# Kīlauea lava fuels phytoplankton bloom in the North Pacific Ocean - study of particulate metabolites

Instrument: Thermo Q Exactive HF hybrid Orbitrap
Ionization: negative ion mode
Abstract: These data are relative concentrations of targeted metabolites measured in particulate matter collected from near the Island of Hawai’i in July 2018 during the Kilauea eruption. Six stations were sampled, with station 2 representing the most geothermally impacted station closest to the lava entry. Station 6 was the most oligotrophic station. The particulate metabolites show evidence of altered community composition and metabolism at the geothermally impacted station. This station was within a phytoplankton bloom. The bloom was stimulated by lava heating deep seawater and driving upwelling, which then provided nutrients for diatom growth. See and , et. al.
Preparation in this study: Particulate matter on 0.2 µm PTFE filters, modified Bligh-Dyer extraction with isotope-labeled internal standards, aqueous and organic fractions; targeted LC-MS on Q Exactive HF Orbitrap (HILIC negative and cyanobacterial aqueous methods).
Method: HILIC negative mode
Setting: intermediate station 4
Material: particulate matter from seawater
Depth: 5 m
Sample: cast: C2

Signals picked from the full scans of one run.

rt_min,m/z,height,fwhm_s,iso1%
9.64,282.7710,8.0e4,8,-
9.64,188.9030,6.7e4,33,-
9.64,268.8780,5.3e4,12,-
9.64,125.0346,4.7e4,6,-
9.64,209.9944,4.4e4,7,-
9.66,232.9012,3.4e5,16,-
9.66,223.8155,1.6e5,22,-
9.66,184.8937,7.3e4,21,-
9.66,130.8606,4.7e4,4,-
9.67,206.8455,3.0e5,23,25
9.67,322.7299,8.1e4,6,-
9.67,242.7865,7.8e4,12,-
9.67,320.7324,7.4e4,18,-
9.67,172.8297,6.3e4,40,-
9.67,205.8492,5.6e4,9,-
9.69,188.8793,2.0e5,52,-
9.69,136.8797,1.7e5,6,-
9.69,340.0030,1.2e5,16,-
9.69,229.8070,1.1e5,20,-
9.69,318.7351,9.7e4,7,-
9.69,292.8684,7.0e4,20,-
9.69,270.7592,6.8e4,7,-
9.69,179.0204,6.8e4,14,-
9.69,61.0359,6.3e4,27,-
9.69,95.9566,4.7e4,10,-
9.70,214.0815,1.4e5,9,-
9.70,261.9573,1.2e5,14,-
9.70,180.0660,8.7e4,13,-
9.70,240.7897,8.2e4,23,-
9.70,417.1802,5.1e4,6,-
9.72,107.0352,1.7e5,6,-
9.72,230.8033,1.4e5,12,-
9.72,311.9124,1.3e5,28,-
9.72,229.0484,8.4e4,12,-
9.72,284.7682,7.2e4,11,-
9.72,71.0126,4.3e4,10,-
9.72,231.0458,4.1e4,7,-
9.73,138.0411,1.3e5,14,-
9.73,129.0911,5.6e4,11,-
9.73,212.8617,5.5e4,6,-
9.73,187.8829,4.4e4,6,-
9.75,181.0473,2.5e5,14,-
9.75,93.9595,8.9e4,52,-
9.75,164.9358,6.2e4,16,-
9.76,60.8694,1.9e5,8,-
9.76,259.9602,1.3e5,14,-
9.76,202.0133,1.0e5,5,-
9.76,307.8641,7.4e4,18,-
9.76,72.9919,7.2e4,19,-
9.78,173.0813,1.9e5,8,-
9.78,61.0271,1.0e5,23,-
9.78,257.9250,1.0e5,22,-
9.78,110.9334,8.2e4,40,-
9.79,494.8900,6.3e4,9,-
9.79,149.0447,6.1e4,7,-
9.79,492.8931,5.1e4,12,-
9.81,209.9338,3.5e5,30,-
9.81,332.9165,2.0e5,21,-
9.81,309.8612,1.1e5,20,-
9.81,290.9060,7.6e4,26,-
9.81,315.9052,5.3e4,11,-
9.81,238.1280,5.0e4,15,-
9.81,60.9790,4.0e4,6,-
9.82,330.9193,3.5e5,33,-
9.82,308.8601,2.9e5,20,-
9.82,60.9829,2.7e5,13,-
9.82,314.9057,2.2e5,26,-
9.82,212.9282,1.1e5,17,-
9.82,290.8712,1.1e5,16,-
9.82,214.8587,7.6e4,31,-
9.82,242.1035,6.4e4,29,-
9.82,130.5033,5.7e4,13,-
9.82,335.9026,4.6e4,15,-
9.84,234.9216,2.4e5,41,-
9.84,178.8332,1.3e5,24,-
9.84,61.0020,1.3e5,5,-
9.84,168.8316,1.0e5,18,-
9.84,293.1764,8.2e4,36,-
9.84,60.9568,7.4e4,26,-
9.84,138.8745,5.3e4,19,-
9.84,328.1688,5.3e4,5,-
9.84,154.9933,5.3e4,6,-
9.84,269.9012,3.9e4,11,-
9.85,120.9538,1.2e5,50,-
9.85,152.9950,1.0e5,9,-
9.85,324.8379,5.9e4,13,-
9.87,268.9018,2.4e5,33,-
9.87,108.9364,1.9e5,44,-
9.87,289.9090,1.2e5,32,-
9.87,173.9568,7.1e4,44,-
9.87,189.8801,6.3e4,5,-
9.87,626.1565,5.7e4,52,-
9.87,108.9009,5.4e4,5,-
9.87,282.7710,4.9e4,11,-
9.88,287.9118,3.1e5,36,-
9.88,312.8546,9.5e4,15,-
9.88,180.0442,6.1e4,5,-
9.90,276.9319,1.4e5,24,-
9.90,188.0924,6.0e4,16,-
9.90,605.5179,5.6e4,33,-
9.90,61.0101,5.6e4,5,-
9.90,238.7925,5.3e4,6,-
9.91,336.8989,1.8e5,31,-
9.91,211.9310,1.3e5,21,-
9.91,331.9193,1.1e5,27,-
9.91,311.8585,7.9e4,14,-
9.91,116.9274,5.2e4,11,-
9.91,174.9540,4.8e4,20,-
9.93,306.8630,2.2e5,18,-
9.93,310.8572,2.2e5,20,-
9.93,161.0449,5.3e4,15,-
9.93,322.8405,4.4e4,9,-
9.94,366.8865,2.2e5,41,22
9.94,127.0503,1.5e5,18,-
9.94,313.9087,1.5e5,19,-
9.94,217.1079,1.0e5,8,-
9.94,294.8885,5.5e4,35,-
9.94,152.0346,4.4e4,6,-
9.96,233.9242,3.4e5,45,19
9.96,94.9559,2.6e5,51,-
9.96,216.9340,2.5e5,16,-
9.96,270.8987,1.4e5,19,-
9.96,228.9173,1.2e5,17,-
9.96,167.0125,6.5e4,9,-
9.96,242.7867,6.4e4,21,-
9.96,172.9105,4.6e4,6,-
9.96,173.8419,4.2e4,8,-
9.97,136.8798,3.0e5,24,-
9.97,60.8694,1.6e5,7,-
9.97,157.0360,1.4e5,10,-
9.97,329.9231,9.7e4,31,-
9.97,129.2688,6.7e4,14,-
9.97,269.1146,6.6e4,14,-
9.97,259.9210,6.5e4,33,-
9.97,128.5152,5.8e4,13,-
9.97,222.9700,4.8e4,11,-
9.97,396.8653,4.1e4,10,-
9.97,112.9982,4.0e4,8,-
9.97,84.0079,3.0e4,6,-
9.99,171.0656,3.1e5,10,-
9.99,312.8994,6.6e4,46,-
9.99,337.8987,5.0e4,6,-
9.99,508.8138,4.4e4,10,-
9.99,293.1764,4.1e4,6,-
10.00,127.0754,1.5e5,9,-
10.00,365.8894,9.0e4,36,-
10.00,230.9144,7.9e4,19,-
10.00,94.9300,4.0e4,51,-
10.00,197.9574,3.8e4,6,-
10.04,213.9484,8.7e4,15,-
10.04,372.8664,5.6e4,9,-
10.04,88.0392,5.4e4,7,-
10.04,60.9750,4.9e4,8,-
10.04,216.9417,4.7e4,16,-
10.04,169.9167,4.5e4,18,-
10.04,95.9566,3.5e4,10,-
10.05,346.8704,3.3e5,5,-
10.05,348.8689,2.8e5,4,-
10.05,370.8692,2.6e5,43,-
10.05,170.9962,1.9e5,51,-
10.05,442.8670,1.3e5,21,-
10.05,250.9219,1.2e5,13,-
10.05,257.9393,1.1e5,11,-
10.05,424.8568,8.5e4,33,-
10.05,79.9562,6.3e4,17,-
10.05,130.5029,6.1e4,7,-
10.05,347.8783,6.0e4,21,-
10.05,116.9275,4.6e4,27,-
10.07,187.0970,3.3e5,8,-
10.07,170.9131,1.2e5,37,-
10.07,352.8587,6.0e4,20,-
10.07,72.9919,5.3e4,20,-
10.07,626.1312,4.8e4,30,-
10.08,214.9448,2.9e5,16,13
10.08,248.9249,1.2e5,18,-
10.08,60.8695,1.2e5,7,-
10.10,311.1617,2.1e5,13,24
10.10,168.9158,1.3e5,44,-
10.10,605.5421,5.6e4,58,-
10.10,154.0171,5.2e4,19,-
10.10,187.8828,4.5e4,25,-
10.11,61.0013,1.3e5,7,-
10.13,304.0263,1.1e5,8,-
10.13,130.5029,5.4e4,8,-
10.13,185.0688,5.1e4,7,-
10.14,226.0721,2.0e5,10,-
10.14,93.9220,4.5e4,11,-
10.16,200.0925,2.6e5,9,-
10.16,258.0988,4.7e4,7,-
10.16,115.0389,4.2e4,6,-
10.18,341.9998,2.3e5,11,-
10.18,302.0290,2.2e5,11,26
10.18,182.0816,2.0e5,10,-
10.18,113.9228,1.8e5,36,-
10.18,167.0579,1.6e5,8,-
10.18,245.0433,1.3e5,21,-
10.18,433.9259,1.2e5,10,26
10.18,168.0659,8.1e4,11,-
10.18,280.0599,6.7e4,11,-
10.18,431.9284,6.2e4,8,-
10.18,215.0326,5.1e4,7,-
10.19,293.8914,7.3e4,42,-
10.19,355.9580,6.6e4,14,-
10.21,168.0329,9.1e4,8,-
10.21,372.8662,4.3e4,13,-
10.22,106.9797,5.4e4,7,-
10.24,346.8796,1.3e5,36,-
10.24,102.9875,3.7e4,6,-
10.25,247.0608,1.1e5,16,-
10.25,60.9474,4.9e4,8,-
10.25,220.0487,4.8e4,14,-
10.25,61.0359,4.3e4,9,-
10.27,181.0712,2.3e5,18,-
10.27,415.9141,4.4e4,10,-
10.27,206.8223,3.4e4,8,-
10.28,87.0076,5.5e4,58,-
10.28,352.8586,4.8e4,12,-
10.30,108.9008,7.2e4,47,-
10.30,357.9552,6.6e4,23,-
10.32,130.5034,8.1e4,23,-
10.32,128.5151,7.2e4,13,-
10.33,138.8743,3.2e4,10,-
10.36,111.9257,2.9e5,63,-
10.36,371.8689,9.0e4,31,-
10.36,430.8359,7.2e4,41,-
10.36,137.9173,5.5e4,44,-
10.36,197.9575,4.8e4,17,-
10.36,252.9419,4.1e4,14,-
10.38,262.7843,5.7e4,18,-
10.39,314.7262,4.7e4,25,-
10.39,132.9135,4.4e4,12,-
10.39,355.9580,4.0e4,16,-
10.41,113.9228,2.2e5,23,-
10.42,214.8587,3.7e4,7,-
10.42,128.9988,2.3e4,8,-
10.44,192.8055,3.8e4,11,-
10.44,187.8829,3.1e4,9,-
10.44,626.1306,2.9e4,10,-
10.45,187.0607,1.6e5,10,-
10.45,348.8762,5.6e4,21,-
10.47,107.0351,8.2e4,4,-
10.47,250.9315,5.1e4,7,-
10.47,233.1546,4.1e4,18,-
10.47,311.9124,4.0e4,18,-
10.47,167.0569,3.9e4,9,-
10.47,149.0447,3.1e4,6,-
10.48,99.0076,4.8e4,11,-
10.48,61.0359,2.6e4,10,-
10.48,68.9946,2.4e4,6,-
10.50,194.8035,8.4e4,73,-
10.50,128.5154,7.1e4,20,-
10.50,140.0012,5.0e4,8,-
10.50,130.7776,3.5e4,19,-
10.52,230.9038,3.7e4,6,-
10.55,323.1020,7.0e4,10,-
10.59,316.7231,5.4e4,18,-
10.59,553.3254,3.5e4,5,-
10.59,168.8357,3.0e4,13,-
10.61,106.0399,2.8e5,4,-
10.61,116.9334,8.2e4,21,-
10.61,196.8012,5.2e4,48,-
10.62,407.0006,8.0e4,6,-
10.64,167.0125,2.8e5,23,-
10.64,215.0325,2.1e5,23,-
10.64,96.9210,1.3e5,60,-
10.64,499.6568,4.8e4,9,-
10.64,105.0182,3.7e4,11,-
10.65,130.5036,7.7e4,7,-
10.65,160.0274,5.1e4,8,-
10.65,138.0187,5.0e4,14,-
10.65,131.0266,3.3e4,13,-
10.67,283.1303,2.7e5,10,-
10.67,217.0295,7.0e4,19,-
10.67,61.0010,4.3e4,9,-
10.67,497.6602,4.3e4,6,-
10.67,313.9086,4.0e4,17,-
10.67,785.0055,3.8e4,6,-
10.68,265.1196,1.6e5,9,-
10.68,385.0665,5.4e4,8,-
10.68,309.1097,4.9e4,6,-
10.68,221.1295,3.1e4,5,-
10.68,199.9537,2.9e4,11,-
10.70,252.9418,3.6e4,11,-
10.70,281.0885,3.0e4,11,-
10.72,203.0922,6.4e4,6,-
10.73,284.1338,5.0e4,9,-
10.75,198.9538,2.0e5,60,-
10.75,168.0175,1.2e5,9,-
10.75,260.9441,7.3e4,8,-
10.75,404.5594,4.6e4,12,-
10.75,605.6643,3.0e4,6,-
10.76,124.0142,6.5e4,9,-
10.76,262.9415,5.1e4,7,-
10.78,396.9122,1.2e5,8,-
10.78,99.9246,8.7e4,11,-
10.78,288.1036,7.4e4,8,-
10.78,197.9576,5.2e4,18,-
10.78,127.8965,4.3e4,18,-
10.78,166.0125,4.2e4,6,-
10.78,156.9958,3.6e4,7,-
10.79,338.9662,2.8e5,7,19
10.79,236.1140,2.5e5,9,-
10.79,398.9095,1.2e5,8,36
10.81,106.0400,3.0e5,5,-
10.81,128.5151,7.1e4,7,-
10.81,110.8979,5.5e4,34,-
10.81,437.4871,3.2e4,8,-
10.82,286.1067,2.1e5,9,-
10.82,302.9896,1.8e5,8,30
10.82,342.9606,6.5e4,6,-
10.82,173.0813,6.3e4,8,-
10.82,553.3254,3.9e4,5,-
10.82,598.4944,3.4e4,11,-
10.82,162.8383,2.9e4,5,-
10.84,123.9010,2.7e5,26,-
10.84,260.0778,1.9e5,7,-
10.84,149.0446,9.0e4,7,-
10.84,383.4847,6.2e4,14,-
10.84,800.0098,5.1e4,6,-
10.84,252.9737,3.5e4,6,-
10.84,129.0273,2.7e4,7,-
10.85,804.0044,5.7e4,6,-
10.85,110.9158,4.8e4,15,-
10.87,160.0608,1.0e5,5,-
10.87,168.8354,2.9e4,8,-
10.88,460.9924,1.2e5,8,-
10.88,551.9946,1.0e5,10,-
10.88,803.3378,1.0e5,7,-
10.88,135.9202,7.5e4,9,-
10.88,587.9945,7.3e4,8,-
10.90,836.0106,2.3e5,9,-
10.90,694.0031,2.3e5,6,-
10.90,499.6570,2.0e5,7,-
10.90,163.0427,2.0e5,9,-
10.90,329.4831,1.7e5,16,-
10.90,356.9831,1.6e5,11,-
10.90,310.9024,1.5e5,6,-
10.90,370.8694,1.4e5,5,-
10.90,149.0712,1.1e5,10,-
10.90,801.3389,1.1e5,10,-
10.90,730.0028,1.1e5,10,-
10.90,145.0609,1.0e5,4,-
10.90,496.9943,1.0e5,7,-
10.90,766.6699,8.8e4,5,-
10.90,382.4864,8.1e4,11,-
10.90,597.4945,7.2e4,9,-
10.90,407.9892,6.7e4,10,-
10.90,410.9845,6.3e4,9,-
10.91,288.9093,3.0e5,6,-
10.91,123.9483,2.3e5,11,-
10.91,345.1307,2.0e5,8,-
10.91,292.8918,2.0e5,9,-
10.91,364.8896,1.8e5,6,-
10.91,330.4816,1.7e5,10,-
10.91,659.9981,1.1e5,5,-
10.91,802.6725,1.0e5,8,-
10.91,287.9117,1.0e5,5,-
10.91,551.3300,1.0e5,6,-
10.91,500.3227,9.8e4,12,-
10.91,234.9213,9.1e4,8,-
10.91,366.8869,9.1e4,4,-
10.91,258.9634,8.7e4,7,-
10.91,515.3284,8.6e4,6,-
10.91,357.9820,8.5e4,9,-
10.91,783.6721,8.4e4,7,129
10.91,127.9424,8.1e4,14,-
10.91,500.9882,7.6e4,6,-
10.91,411.9837,7.6e4,15,-
10.91,516.6591,7.4e4,10,-
10.91,658.0017,7.4e4,5,-
10.91,337.0221,6.6e4,6,-
10.91,270.8986,5.7e4,8,-
10.91,314.7262,5.6e4,8,-
10.93,74.9390,3.5e5,14,-
10.93,125.9454,2.7e5,10,-
10.93,498.9911,2.5e5,9,-
10.93,268.9017,2.1e5,5,-
10.93,838.6722,1.8e5,11,77
10.93,695.9999,1.8e5,7,-
10.93,301.9828,1.7e5,11,-
10.93,303.9800,1.7e5,10,-
10.93,130.5036,1.7e5,9,-
10.93,233.9241,1.6e5,6,-
10.93,106.9216,1.6e5,8,-
10.93,497.6593,1.5e5,7,-
10.93,693.3375,1.5e5,8,-
10.93,128.9183,1.4e5,13,-
10.93,550.6629,1.3e5,6,-
10.93,327.4860,1.3e5,8,-
10.93,659.3315,1.2e5,6,-
10.93,658.6670,1.2e5,8,-
10.93,802.0057,1.1e5,9,-
10.93,697.3316,1.0e5,8,-
10.93,642.3307,1.0e5,7,-
10.93,250.9765,1.0e5,12,-
10.93,199.9698,1.0e5,9,-
10.93,301.1409,9.8e4,7,-
10.93,256.9663,9.7e4,6,-
10.93,299.9858,8.8e4,6,-
10.93,604.9978,8.5e4,4,-
